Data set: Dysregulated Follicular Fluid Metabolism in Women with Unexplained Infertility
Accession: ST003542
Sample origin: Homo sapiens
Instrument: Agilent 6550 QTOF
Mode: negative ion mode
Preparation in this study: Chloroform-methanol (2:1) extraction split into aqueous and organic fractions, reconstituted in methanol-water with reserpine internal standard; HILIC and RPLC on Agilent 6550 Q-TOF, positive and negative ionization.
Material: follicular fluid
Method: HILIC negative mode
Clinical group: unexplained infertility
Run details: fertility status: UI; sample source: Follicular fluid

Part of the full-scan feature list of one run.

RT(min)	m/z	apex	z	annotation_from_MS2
8.18	132.8645	7.9e3	-
8.18	671.1722	6.1e3	-
8.25	203.0535	1.1e4	1
8.25	613.1665	9.2e3	1
8.33	461.0659	5.1e3	1
8.41	701.1823	2.0e4	1	C27H31F2N6O14-
8.41	711.2098	5.5e3	-
8.47	169.0107	1.6e4	-
8.47	243.0465	1.3e4	1
8.56	134.8621	8.0e3	-
8.56	181.0478	5.9e3	1
8.63	449.1016	2.0e4	-
8.63	231.0137	1.8e4	1
8.63	165.0520	6.8e3	1
8.72	351.1242	5.1e4	1
8.72	457.1651	4.1e4	1
8.72	423.1799	8.7e3	1
8.72	863.2325	5.6e3	1
8.72	618.2104	5.3e3	-
8.81	354.0987	3.6e4	1
8.81	235.0778	2.3e4	1
8.81	279.0671	2.3e4	1
8.81	229.0309	1.4e4	1
8.81	371.1281	1.4e4	-
8.97	443.1868	3.6e5	1
8.97	262.0879	1.2e4	-
8.97	419.0920	1.1e4	1
8.97	170.0418	8.3e3	-
8.97	128.0320	6.7e3	-
8.97	401.1744	5.8e3	-
8.97	479.1609	5.8e3	1
9.06	154.9987	8.0e3	-
9.12	183.0319	5.2e3	-
9.20	293.1177	3.6e4	1
9.20	395.1494	1.8e4	1
9.20	259.0081	1.5e4	1
9.20	329.0924	6.6e3	-
9.30	250.0709	4.7e4	1
9.30	190.0503	8.7e3	-
9.46	131.0319	6.1e3	-
9.60	235.1140	3.4e4	1
9.67	201.0033	4.2e4	1
9.67	636.2210	2.4e4	1
9.67	832.2925	1.1e4	-
9.67	417.0665	1.0e4	-
9.67	191.0880	7.3e3	-
9.67	244.1143	6.7e3	-
9.67	337.1068	6.3e3	-
9.67	265.0871	5.8e3	-
9.78	291.0863	4.5e4	1
9.78	261.0240	7.2e3	-
9.78	799.1215	5.4e3	1
9.78	433.0710	5.4e3	1
9.86	293.1178	3.2e4	-
9.86	215.0281	8.2e3	-
9.96	247.0367	4.8e4	1
9.96	307.1346	4.2e4	1
9.96	195.0458	1.6e4	1
9.96	354.0983	1.3e4	1
9.96	541.0951	8.9e3	1
9.96	337.0517	5.2e3	1
10.06	551.1700	1.0e5	1
10.06	587.1460	3.3e4	1
10.06	274.0470	7.5e3	1
10.14	189.0729	3.2e4	-
10.14	235.0779	2.3e4	1
10.14	174.0733	1.7e4	-
10.14	172.0579	1.2e4	-
10.14	143.0316	1.0e4	-
10.14	137.0312	5.7e3	-
10.14	373.0774	5.4e3	1
10.24	513.1361	2.0e4	1
10.24	335.0928	1.1e4	-
10.24	215.0991	7.9e3	-
10.24	367.0819	6.9e3	-
10.40	233.0622	3.5e4	1
10.40	339.0877	3.0e4	1
10.40	318.0770	7.4e3	-
10.40	199.0682	5.9e3	-
10.48	508.0483	1.6e4	2
10.48	309.0764	8.0e3	1
10.48	464.0609	6.4e3	1
10.48	486.0537	5.0e3	-
10.56	445.1281	6.4e3	1
10.64	323.1298	1.5e5	1
10.64	359.1032	7.8e3	-
10.64	216.0834	7.3e3	-
10.72	219.0830	2.0e4	-
10.72	255.0587	9.0e3	-
10.77	262.0883	1.8e4	-
10.77	170.0420	1.5e4	1
10.77	129.0161	1.2e4	1
10.77	220.0798	6.5e3	-
10.77	206.0447	5.9e3	-
10.77	291.0673	5.3e3	-
10.84	221.0621	1.3e4	1
10.84	227.0617	9.6e3	-
10.84	211.0559	5.6e3	-
10.93	309.1143	1.5e5	1
10.93	279.1033	4.4e4	1
10.93	345.0868	2.6e4	1
10.93	317.0650	1.5e4	1
10.93	299.0719	5.7e3	1
11.00	293.1198	4.0e5	1
11.00	209.0451	2.3e4	1
11.00	151.0573	1.0e4	-
11.00	136.9879	8.0e3	-
11.00	165.0193	7.7e3	-
11.00	525.1527	7.0e3	1
11.00	587.2472	5.2e3	-
11.09	187.0686	1.6e4	-
11.09	335.0931	1.4e4	1
11.09	251.0722	8.1e3	-
11.09	261.0236	7.9e3	-
11.09	479.1116	5.3e3	1
11.17	202.0673	6.9e3	-
11.24	207.0470	1.6e5	1
11.24	189.0366	8.2e4	1
11.24	115.0004	2.9e4	1
11.39	128.0322	5.2e4	1
11.39	185.0088	9.0e3	-
11.39	325.1072	6.2e3	1
11.47	279.1038	1.8e5	1
11.47	229.0308	2.8e4	1
11.47	339.0875	2.2e4	1
11.47	189.0715	7.4e3	-
11.55	233.0619	2.0e4	1
11.55	204.0835	1.6e4	1
11.55	335.1281	1.5e4	1
11.55	306.1139	1.3e4	-
11.55	231.0937	9.7e3	-
11.55	161.0054	6.7e3	-
11.55	177.0726	6.1e3	-
11.64	260.0725	9.9e3	1
11.64	323.0927	7.9e3	1
11.72	259.0080	1.5e4	1
11.72	367.0821	9.6e3	1
11.72	361.0641	7.9e3	1
11.80	265.0881	1.3e5	1
11.80	149.0420	1.0e4	-
11.80	407.1603	8.6e3	1
11.80	309.0775	5.2e3	-
11.87	190.0681	1.5e4	-
11.87	221.8378	1.3e4	-
11.87	176.0501	7.7e3	-
11.87	131.0316	7.2e3	1
11.87	195.0455	7.2e3	-
11.87	455.1687	6.8e3	1
11.95	219.0468	6.8e4	1
11.95	187.0683	1.4e4	-
11.95	239.0550	7.6e3	1
12.02	221.0613	6.7e3	-
12.02	234.0929	6.4e3	-
12.02	232.0770	6.0e3	-
12.10	295.0983	4.4e4	1
12.10	255.8171	1.5e4	-
12.10	257.8142	1.4e4	-
12.10	369.0940	1.0e4	1
12.18	179.0522	7.0e4	1
12.18	219.8410	2.0e4	-
12.18	393.1448	1.4e4	-
12.25	167.0172	4.1e4	1
12.25	237.0568	2.4e4	1
12.25	350.1381	6.7e3	-
12.25	121.0474	5.4e3	-
12.34	205.0316	3.5e5	1
12.34	162.8355	8.9e4	-
12.34	209.0623	4.0e4	1
12.34	125.0212	2.7e4	1
12.34	164.8324	2.6e4	-
12.34	231.0135	1.3e4	-
12.34	161.0417	9.8e3	-
12.34	143.0315	9.4e3	-
12.34	158.8429	5.6e3	-
12.43	333.0448	6.1e3	-
12.43	425.0822	6.0e3	1
12.51	251.0728	2.0e5	1
12.51	160.8385	9.6e4	-
12.51	193.0672	2.1e4	1
12.51	336.1239	7.6e3	-
12.59	163.0577	8.5e4	1
12.59	290.0830	5.3e4	1
12.59	191.0519	4.4e4	1
12.59	200.0520	1.7e4	1
12.68	245.0387	1.3e4	1
12.76	197.8037	4.3e4	-
12.81	223.0417	1.1e5	1
12.81	199.8006	2.1e4	-
12.81	149.0419	9.4e3	-
12.87	281.0827	2.1e4	-
12.91	415.0666	9.5e3	1
12.91	397.0565	7.3e3	-
12.91	405.0402	6.2e3	1
12.95	423.0524	1.3e4	1
13.03	191.0163	4.4e5	1
13.03	383.0414	1.9e5	1
13.03	391.0266	2.4e4	1
13.03	390.0300	6.1e3	-
13.13	193.0205	6.1e3	-
13.14	195.8069	3.6e4	-
13.26	317.0493	1.5e4	1
13.34	335.0382	7.3e3	1
13.43	221.0623	1.4e4	1
13.47	191.0517	1.1e5	1
13.47	297.0772	9.4e3	1
13.47	301.0546	5.5e3	1
13.65	165.0369	7.5e4	1
13.65	245.0289	1.4e4	1
13.65	605.1846	1.4e4	1
13.69	179.0524	1.1e5	1
13.69	285.0598	2.4e4	1
13.69	161.0056	1.6e4	-
13.69	603.1691	8.6e3	1
13.76	295.0619	9.5e3	1
13.80	311.0928	7.9e3	1
13.80	247.0361	6.6e3	-
13.85	261.0233	1.4e4	1
13.85	111.0057	6.0e3	1
13.98	135.0266	1.2e5	1
13.98	341.1025	6.0e3	1
14.04	259.0077	1.1e4	1
14.04	271.0443	1.1e4	1
14.11	357.0977	3.5e4	1
14.11	335.0373	1.3e4	1
14.14	267.0672	3.0e4	1
14.27	239.0719	7.8e3	1
14.33	191.0163	5.6e5	1
14.33	383.0408	7.9e4	1
14.33	147.0264	5.1e4	1
14.33	391.0263	1.1e4	1
14.37	237.0570	3.8e4	1
14.37	429.0819	1.8e4	1
14.44	327.0874	6.5e3	1
14.49	365.0477	8.2e3	1
14.49	225.0571	5.5e3	-
14.54	253.0514	2.1e4	1
14.54	283.0617	9.9e3	1
14.62	165.0369	7.2e4	1
14.62	369.0785	2.5e4	1
14.62	368.0833	5.8e3	-
14.70	159.0262	6.5e3	1
14.77	195.0475	2.5e6	1
14.77	399.0901	3.0e5	1
14.77	391.1032	3.9e4	1
14.82	398.0927	6.0e4	-
14.82	177.0366	2.1e4	1
14.83	129.0162	4.1e4	1
15.01	387.0719	3.9e4	1
15.05	395.0579	3.4e4	1
15.17	147.0265	8.0e4	-
15.17	394.0611	7.4e3	-
15.21	191.0163	6.0e5	1
15.24	383.0409	6.7e4	1
15.30	267.0671	7.3e3	1
15.91	257.8142	1.0e4	-
15.91	221.8379	9.0e3	-
15.96	160.8385	6.7e4	-
15.96	164.8324	1.8e4	1
16.07	162.8355	6.2e4	-
16.07	219.8409	1.3e4	-
16.08	219.0467	1.2e4	1
16.10	255.8171	9.9e3	-
16.34	385.0558	1.1e4	1
16.37	397.0728	8.2e3	1
16.43	329.0822	1.0e4	1
16.43	395.0573	8.0e3	-
16.47	193.0316	1.4e5	1
16.47	103.0008	6.0e4	-
16.47	111.0058	6.2e3	-
16.47	387.0713	5.2e3	1
16.47	265.0514	5.2e3	-
16.67	725.4890	5.0e3	1
16.73	508.0486	2.4e4	2
16.73	464.0590	9.2e3	1
16.79	486.0538	7.7e3	-
16.84	255.2282	5.7e3	-
16.87	283.2590	9.0e3	1
17.06	509.0516	6.2e3	-
17.11	464.5606	5.7e3	1
17.19	716.5878	9.2e3	1
17.19	169.0106	7.8e3	-
17.25	718.5995	1.3e4	1
17.25	732.6108	7.6e3	1
17.25	730.6037	6.4e3	1
17.26	309.1685	7.2e3	1
17.26	746.6293	6.9e3	1
17.26	666.0500	6.9e3	1
17.31	265.1433	3.4e4	1
17.31	473.2755	8.3e3	1
17.31	136.8886	6.1e3	-
17.40	134.8915	1.6e4	-
17.40	293.1736	1.5e4	1
17.40	417.0665	8.9e3	-
17.45	311.1636	1.3e4	-
17.46	175.0395	2.7e4	-
17.67	232.9202	1.3e4	-
17.75	708.0807	7.6e3	1
17.96	799.1227	1.4e4	1
18.55	116.9258	7.4e3	-
18.98	326.0251	6.7e3	-
19.19	394.2754	6.3e3	-
19.62	365.2411	1.4e4	-
19.62	573.4886	5.1e3	-
19.81	393.2723	2.8e4	-
20.09	395.2697	9.4e3	-
21.00	149.9915	1.2e4	-
21.06	100.9435	2.7e4	-
21.25	248.9692	3.4e6	1
21.25	471.9350	5.0e3	-
21.47	135.9682	1.2e4	-
21.47	421.2210	9.8e3	1
21.53	337.2005	2.7e4	1
21.53	251.0160	1.5e4	1
21.53	381.2264	1.5e4	1
21.53	441.2469	8.7e3	1
21.53	425.2521	7.4e3	-
21.61	293.1752	1.4e5	1
21.61	309.1699	7.5e4	1
21.61	353.1960	4.2e4	1
21.61	397.2214	1.9e4	1
21.61	321.2059	9.5e3	1
21.64	265.1445	4.5e5	1
21.64	339.0758	9.0e3	-
21.68	399.1115	7.9e3	-
21.75	325.1803	2.1e5	1
21.79	465.2989	1.7e4	1
21.84	311.1649	2.3e5	1
21.84	385.0965	9.1e3	1
21.88	369.1210	5.0e3	1
21.96	297.1490	7.5e4	1
21.99	473.2767	1.7e4	1
22.04	112.9830	1.9e4	-
22.12	126.9023	2.6e5	-
22.12	604.4554	4.0e4	1
22.12	590.4394	1.0e4	1
22.12	413.1268	7.1e3	-
22.16	339.1959	1.6e5	1
22.16	618.4700	1.3e4	1
22.51	110.9731	6.2e3	-
22.70	199.0034	5.2e3	-
